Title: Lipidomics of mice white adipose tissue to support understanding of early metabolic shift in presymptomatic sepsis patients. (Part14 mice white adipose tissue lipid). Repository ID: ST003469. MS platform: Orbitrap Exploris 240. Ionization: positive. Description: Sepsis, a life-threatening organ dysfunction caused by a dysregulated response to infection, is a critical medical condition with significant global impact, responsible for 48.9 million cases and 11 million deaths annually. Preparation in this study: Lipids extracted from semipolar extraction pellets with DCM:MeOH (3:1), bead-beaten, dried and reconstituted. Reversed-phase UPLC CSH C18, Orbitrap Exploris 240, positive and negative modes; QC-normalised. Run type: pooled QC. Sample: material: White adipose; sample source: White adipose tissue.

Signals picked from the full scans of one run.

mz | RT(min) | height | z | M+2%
770.570 | 7.58 | 7.7e5 | - | -
630.509 | 7.58 | 5.9e5 | - | -
796.525 | 7.59 | 1.9e6 | 1 | 20
801.160 | 7.59 | 1.5e6 | - | -
842.522 | 7.59 | 1.2e6 | - | -
698.513 | 7.59 | 6.9e5 | 1 | -
780.551 | 7.60 | 7.8e6 | 1 | -
831.659 | 7.60 | 7.0e5 | - | -
792.246 | 7.61 | 1.1e6 | 3 | -
708.615 | 7.61 | 7.6e5 | - | -
203.081 | 7.61 | 6.3e5 | - | -
808.261 | 7.62 | 4.3e6 | - | -
802.247 | 7.62 | 2.3e6 | 1 | -
758.223 | 7.62 | 1.7e6 | 1 | -
652.550 | 7.62 | 1.7e6 | 1 | -
686.183 | 7.62 | 1.6e6 | - | -
987.219 | 7.62 | 1.4e6 | 1 | -
737.589 | 7.62 | 9.5e5 | 1 | -
823.276 | 7.62 | 9.4e5 | - | -
688.181 | 7.62 | 6.3e5 | 1 | -
778.048 | 7.62 | 6.0e5 | - | -
843.525 | 7.62 | 5.8e5 | - | -
833.295 | 7.63 | 1.5e6 | - | -
725.164 | 7.63 | 1.4e6 | 1 | 74
224.128 | 7.63 | 9.8e5 | - | -
579.105 | 7.63 | 8.8e5 | 1 | 42
660.497 | 7.63 | 8.7e5 | 1 | -
835.292 | 7.63 | 7.6e5 | 1 | -
657.506 | 7.63 | 6.2e5 | - | -
862.287 | 7.64 | 1.7e6 | - | -
711.204 | 7.64 | 1.4e6 | 1 | 50
863.287 | 7.65 | 1.5e6 | 1 | 43
832.295 | 7.66 | 2.3e6 | - | -
736.585 | 7.66 | 2.0e6 | - | -
834.295 | 7.66 | 1.9e6 | - | -
650.535 | 7.66 | 1.8e6 | 1 | -
690.507 | 7.66 | 1.6e6 | - | -
790.249 | 7.66 | 1.6e6 | 1 | -
809.262 | 7.66 | 1.5e6 | - | -
687.183 | 7.66 | 9.4e5 | - | -
655.492 | 7.66 | 8.6e5 | 1 | -
838.559 | 7.66 | 8.1e5 | 1 | -
678.566 | 7.67 | 5.7e5 | 1 | -
667.177 | 7.70 | 1.1e6 | 1 | -
691.511 | 7.71 | 6.8e5 | 1 | -
710.512 | 7.74 | 1.5e6 | 1 | -
906.313 | 7.75 | 1.1e6 | 1 | -
1074.286 | 7.75 | 7.6e5 | - | -
1001.270 | 7.76 | 8.9e5 | - | -
1075.289 | 7.76 | 8.7e5 | 1 | -
688.217 | 7.77 | 1.5e6 | - | -
580.494 | 7.77 | 1.1e6 | 1 | -
717.591 | 7.77 | 8.6e5 | 1 | 16
1000.269 | 7.78 | 8.7e5 | - | -
892.302 | 7.78 | 7.1e5 | 1 | -
686.219 | 7.79 | 2.9e6 | - | -
742.283 | 7.81 | 2.1e6 | 1 | -
430.380 | 7.82 | 7.2e6 | 1 | 4
429.373 | 7.82 | 5.6e6 | - | -
593.158 | 7.82 | 2.9e6 | 1 | 36
452.363 | 7.82 | 1.7e6 | 1 | -
807.570 | 7.82 | 1.5e6 | - | -
820.586 | 7.82 | 1.1e6 | 1 | 16
721.163 | 7.82 | 1.1e6 | 1 | 67
884.259 | 7.82 | 1.0e6 | - | -
714.251 | 7.82 | 7.4e5 | 1 | 69
447.118 | 7.82 | 6.6e5 | - | -
690.543 | 7.83 | 3.5e6 | 1 | 15
894.277 | 7.83 | 2.7e6 | 1 | 69
788.544 | 7.83 | 2.5e6 | 1 | -
652.551 | 7.83 | 2.4e6 | 1 | -
708.613 | 7.83 | 1.7e6 | 1 | -
468.337 | 7.83 | 9.2e5 | 1 | -
943.227 | 7.83 | 7.2e5 | 1 | -
912.197 | 7.84 | 3.3e6 | 1 | 80
954.243 | 7.84 | 7.4e5 | 1 | 71
908.293 | 7.85 | 4.6e6 | 1 | 74
806.567 | 7.85 | 2.5e6 | - | -
834.600 | 7.85 | 2.0e6 | 1 | -
968.258 | 7.85 | 1.9e6 | 1 | 73
873.159 | 7.85 | 1.4e6 | 1 | 78
857.185 | 7.85 | 1.4e6 | 1 | 64
817.193 | 7.85 | 1.1e6 | 1 | 71
657.506 | 7.85 | 1.1e6 | 1 | 22
680.583 | 7.85 | 9.4e5 | 1 | -
880.261 | 7.87 | 5.6e6 | 1 | 69
940.228 | 7.87 | 1.8e6 | 1 | 69
585.450 | 7.87 | 5.7e5 | 1 | -
720.554 | 7.90 | 4.3e6 | 1 | -
747.574 | 7.90 | 9.9e5 | - | -
717.525 | 7.93 | 8.8e5 | - | -
748.527 | 7.94 | 1.3e6 | - | -
1164.136 | 7.96 | 2.0e6 | - | -
1166.136 | 7.97 | 2.5e6 | - | -
238.099 | 7.97 | 1.2e6 | - | -
948.200 | 7.98 | 5.9e6 | 1 | 36
792.591 | 7.98 | 3.3e6 | - | -
1221.202 | 7.98 | 2.5e6 | 1 | 61
361.025 | 7.98 | 2.5e6 | - | -
225.043 | 7.99 | 4.2e6 | - | -
